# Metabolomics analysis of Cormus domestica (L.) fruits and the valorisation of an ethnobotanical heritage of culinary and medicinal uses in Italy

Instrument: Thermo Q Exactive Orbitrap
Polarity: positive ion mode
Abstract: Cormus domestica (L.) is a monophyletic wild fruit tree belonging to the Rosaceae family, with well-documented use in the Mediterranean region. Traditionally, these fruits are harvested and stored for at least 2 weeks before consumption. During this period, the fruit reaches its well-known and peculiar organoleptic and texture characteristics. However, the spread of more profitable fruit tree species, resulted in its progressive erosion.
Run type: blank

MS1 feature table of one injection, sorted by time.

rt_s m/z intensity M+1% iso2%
539 103.0752 8.1e5 - -
539 398.3107 5.2e5 - -
539 382.3158 4.3e5 - -
539 149.0178 4.2e5 - -
539 163.1325 3.7e5 - -
540 325.1618 3.3e5 - -
540 275.1163 6.1e5 - -
540 285.1034 3.4e5 - -
540 235.2053 2.9e5 - -
541 291.1566 3.5e5 - -
541 261.1372 2.9e5 - -
541 263.1615 6.4e5 - -
541 225.1458 3.6e5 - -
541 159.0153 3.1e5 - -
541 133.0646 2.8e5 - -
541 190.1259 2.7e5 - -
541 259.1666 1.8e6 18 -
541 200.2006 4.1e5 - -
541 181.1584 3.4e5 - -
542 269.1721 1.2e6 - -
542 209.1534 1.1e6 - -
542 135.1166 6.6e5 - -
542 221.1507 6.5e5 - -
542 231.1351 5.8e5 - -
542 325.1982 1.4e6 18 -
542 191.1792 8.5e5 - -
542 452.8697 7.0e5 - -
542 209.1897 6.9e5 - -
542 454.8666 5.9e5 - -
542 223.2053 5.1e5 - -
542 265.1561 4.8e5 - -
542 149.0182 4.5e5 - -
542 130.9649 4.0e5 - -
542 450.8727 3.9e5 - -
542 297.1458 3.2e5 - -
542 244.2268 3.1e5 - -
542 430.8880 2.8e5 - -
543 229.2272 4.1e5 - -
543 335.1825 3.8e5 - -
543 221.1897 9.2e5 - -
543 288.2530 5.3e5 - -
544 261.1822 6.5e5 - -
544 241.1770 6.2e5 - -
544 130.9649 4.5e5 - -
544 283.2246 3.2e5 - -
544 159.0153 2.8e5 - -
545 343.2088 3.9e5 - -
545 307.1876 3.0e5 - -
545 292.2244 6.4e5 - -
545 188.1643 4.2e5 - -
545 270.2424 2.9e5 - -
546 149.0230 6.4e5 - -
546 259.1301 5.9e5 - -
546 123.0438 4.3e5 - -
546 162.9496 6.2e5 - -
546 164.9466 5.5e5 - -
546 159.0155 2.8e5 - -
546 325.1982 1.7e6 19 -
546 245.1744 4.2e5 - -
546 105.0334 2.8e5 - -
547 272.2581 5.0e5 - -
547 116.9901 2.9e5 - -
547 320.2429 2.8e5 - -
547 219.1378 4.1e5 - -
547 97.0395 3.3e5 - -
547 155.1539 3.0e5 - -
547 349.0596 9.8e5 - -
547 327.0777 6.1e5 - -
548 267.1929 6.7e5 - -
549 238.2162 5.9e5 - -
549 169.0859 3.7e5 - -
549 257.1509 3.2e5 - -
549 235.1691 2.1e6 14 -
549 331.1876 1.3e6 18 -
549 138.9892 2.8e5 - -
550 163.0752 6.5e5 - -
550 271.1665 1.7e6 16 -
550 309.1822 6.2e5 - -
550 345.2744 3.8e5 - -
550 338.2663 2.9e5 - -
550 277.1796 2.2e6 19 -
550 161.0958 7.8e5 - -
550 293.2085 6.3e5 - -
550 203.1065 4.2e5 - -
551 263.1978 5.9e5 - -
551 221.1169 2.8e5 - -
551 141.9584 1.4e6 - -
552 337.0745 6.0e5 - -
552 149.0181 4.1e5 - -
552 371.2764 3.0e5 - -
552 337.1981 2.8e5 - -
552 349.2345 5.1e5 - -
553 130.9648 4.2e5 - -
553 506.5289 3.1e5 - -
553 287.1978 1.3e6 21 -
553 265.2159 6.0e5 - -
553 276.2295 3.1e5 - -
553 255.1350 3.0e5 - -
553 249.1569 2.9e5 - -
553 159.0155 2.9e5 - -
553 292.2245 2.8e5 - -
554 245.1745 3.7e5 - -
554 301.1772 1.0e6 - -
554 261.1246 7.6e5 - -
554 296.2214 6.1e5 - -
554 240.2317 5.5e5 - -
554 381.2506 3.2e5 - -
555 119.0854 1.0e6 - -
555 259.1902 7.6e5 - -
555 239.1427 3.3e5 - -
555 241.1795 3.2e5 - -
555 281.1721 1.6e6 13 -
555 378.3210 7.0e5 - -
555 273.2058 5.2e5 - -
555 294.2402 5.1e5 - -
557 219.1740 8.9e5 - -
557 130.9649 3.8e5 - -
557 104.9632 2.8e5 - -
557 267.1564 1.2e6 - -
557 149.0181 4.2e5 - -
557 311.2193 3.2e5 - -
557 159.0152 2.9e5 - -
557 143.0357 2.9e5 - -
557 107.9666 2.8e5 - -
558 165.9876 3.1e5 - -
558 279.1928 6.9e5 - -
558 292.2245 3.3e5 - -
558 208.9396 3.0e5 - -
559 221.1506 1.1e6 - -
559 181.1584 3.6e5 - -
559 281.2665 3.1e5 - -
559 457.2766 1.0e6 21 -
559 191.1791 3.2e5 - -
559 130.9649 3.6e5 - -
559 335.2189 3.5e5 - -
560 291.1951 1.9e6 - -
560 251.2002 9.4e5 - -
560 338.2662 3.5e5 - -
560 276.2294 3.4e5 - -
560 360.1800 3.3e5 - -
560 141.9584 1.3e6 - -
560 343.1536 7.8e5 - -
560 225.1482 3.7e5 - -
560 245.0781 2.8e5 - -
561 163.0751 2.2e6 - -
561 381.2607 1.5e6 25 -
561 185.0570 1.2e6 - -
561 413.2865 4.8e5 - -
561 283.1877 5.3e5 - -
561 105.0333 3.4e5 - -
561 257.1744 3.2e5 - -
561 200.2006 1.5e6 - -
561 268.1904 1.1e6 - -
561 177.0909 9.4e5 - -
561 222.1824 6.3e5 - -
561 307.1877 3.2e5 - -
562 111.0204 3.3e5 - -
562 149.0229 1.0e6 - -
562 220.1118 4.5e5 - -
562 286.3102 3.6e5 - -
563 312.2530 1.9e6 20 -
563 305.1506 1.7e6 15 -
563 177.1271 1.5e6 - -
563 349.1407 1.1e6 - -
563 175.1115 1.1e6 - -
563 193.1223 9.2e5 - -
563 169.0861 4.4e5 - -
563 133.0646 3.8e5 - -
563 323.2114 3.8e5 - -
563 266.2112 2.8e5 - -
563 255.1926 1.6e6 - -
563 298.2374 1.0e6 - -
563 347.2190 5.5e5 - -
563 278.2110 5.3e5 - -
563 296.2213 4.4e5 - -
563 351.1476 3.8e5 - -
563 233.2108 3.4e5 - -
563 305.2085 3.3e5 - -
563 191.1791 3.2e5 - -
564 273.1822 1.5e6 - -
564 130.9649 3.6e5 - -
564 277.2247 6.0e5 - -
564 149.0182 4.6e5 - -
564 255.2427 1.8e6 14 -
564 251.1639 1.8e6 - -
565 350.2537 4.0e5 - -
565 239.1996 3.4e5 - -
565 137.0595 9.0e5 - -
565 299.2190 4.8e5 - -
565 214.2162 3.9e5 - -
565 240.2318 3.8e5 - -
565 355.2838 3.7e5 - -
565 319.0784 3.4e5 - -
565 506.5290 3.3e5 - -
565 382.2643 3.3e5 - -
565 276.2295 3.2e5 - -
565 159.0155 2.9e5 - -
565 102.0548 2.9e5 - -
565 152.0705 2.8e5 - -
565 141.9583 1.2e6 - -
